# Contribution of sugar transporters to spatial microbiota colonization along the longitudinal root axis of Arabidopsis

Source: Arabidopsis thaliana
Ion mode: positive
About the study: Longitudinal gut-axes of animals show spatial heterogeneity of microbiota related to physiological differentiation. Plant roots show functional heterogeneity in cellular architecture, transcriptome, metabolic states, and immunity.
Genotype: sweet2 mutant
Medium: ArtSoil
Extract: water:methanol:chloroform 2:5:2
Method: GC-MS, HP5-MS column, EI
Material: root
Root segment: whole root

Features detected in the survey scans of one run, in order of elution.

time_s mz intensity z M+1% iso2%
331 235.1 4.5e3 - - -
332 89.0 6.5e3 - - -
332 161.0 3.6e3 - - -
332 117.0 1.0e4 - - -
334 128.0 8.1e3 - - -
334 83.0 2.6e3 - - -
337 208.0 2.4e3 - - -
337 144.0 2.5e3 - - -
338 265.0 5.0e3 1 30 30
338 249.0 4.2e3 1 23 -
338 192.9 2.2e3 1 21 16
340 85.1 1.1e4 - - -
340 84.1 4.9e3 - - -
340 98.1 3.4e3 - - -
340 104.0 2.0e4 - - -
340 89.0 1.7e4 - - -
340 119.1 1.3e4 - - -
343 84.1 4.3e3 - - -
343 85.1 7.0e3 - - -
345 70.1 1.2e4 - - -
345 113.1 8.2e3 - - -
345 112.1 4.8e3 - - -
346 129.0 4.1e3 - - -
348 83.0 2.8e3 - - -
348 99.1 7.4e3 - - -
348 98.1 5.4e3 - - -
348 87.1 5.1e3 - - -
348 214.0 2.9e3 1 15 -
348 116.0 2.9e3 - - -
349 103.0 1.2e4 - - -
349 190.1 4.6e3 - - -
350 251.0 3.9e3 1 6 -
351 151.0 2.4e3 - - -
351 136.0 8.0e3 1 10 -
351 150.0 4.8e3 - - -
351 175.1 7.6e3 1 16 10
351 160.0 2.6e3 1 17 10
352 219.1 2.9e3 1 25 -
352 115.0 3.6e3 - - -
356 120.0 2.8e3 - - -
356 241.0 2.4e3 - - -
356 197.0 2.4e3 1 24 -
356 122.0 2.1e4 1 16 9
356 136.0 1.4e4 - - -
356 97.0 7.4e3 - - -
356 137.0 5.1e3 - - -
356 83.0 4.2e3 - - -
356 95.0 3.9e3 - - -
356 93.0 3.6e3 - - -
356 92.0 3.5e3 - - -
356 138.0 2.9e3 - - -
356 99.0 2.8e3 - - -
356 65.0 2.2e3 - - -
356 66.9 3.5e3 - - -
356 96.0 3.1e3 - - -
356 98.0 2.9e3 - - -
357 112.1 3.6e3 - - -
357 138.9 2.3e3 - - -
357 181.0 6.1e3 1 14 -
358 279.1 1.1e4 1 28 23
358 193.0 6.1e3 1 19 10
358 263.0 3.9e3 - - -
358 177.0 3.7e3 - - -
358 191.0 1.6e4 1 21 -
358 247.0 6.1e3 1 27 -
358 189.0 5.4e3 - - -
358 265.0 3.3e3 1 26 20
359 154.0 4.7e3 - - -
359 113.1 5.1e3 - - -
359 115.0 4.9e3 - - -
359 97.1 4.7e3 - - -
359 171.1 4.4e3 1 20 -
359 87.0 3.8e3 - - -
365 174.0 1.6e4 1 14 6
365 115.0 4.4e3 - - -
365 89.0 3.8e3 - - -
365 99.0 2.2e3 - - -
365 228.0 4.8e3 1 21 6
366 128.1 6.1e3 - - -
366 97.0 5.6e3 - - -
366 95.0 2.5e3 - - -
368 98.0 3.4e3 - - -
368 151.0 9.1e3 1 17 -
368 84.1 9.0e3 - - -
368 99.1 3.8e3 - - -
368 166.0 3.2e3 1 17 -
368 70.1 1.1e4 - - -
368 113.1 6.9e3 - - -
369 174.1 9.3e3 - - -
370 112.1 3.7e3 - - -
370 96.0 3.2e3 - - -
370 205.0 2.7e3 - - -
370 211.0 2.4e3 - - -
370 175.0 2.4e3 - - -
370 279.1 1.4e4 1 28 22
370 193.0 7.6e3 1 19 9
370 189.0 7.4e3 - - -
370 247.0 6.6e3 1 27 -
370 263.0 5.2e3 - - -
370 176.9 4.5e3 - - -
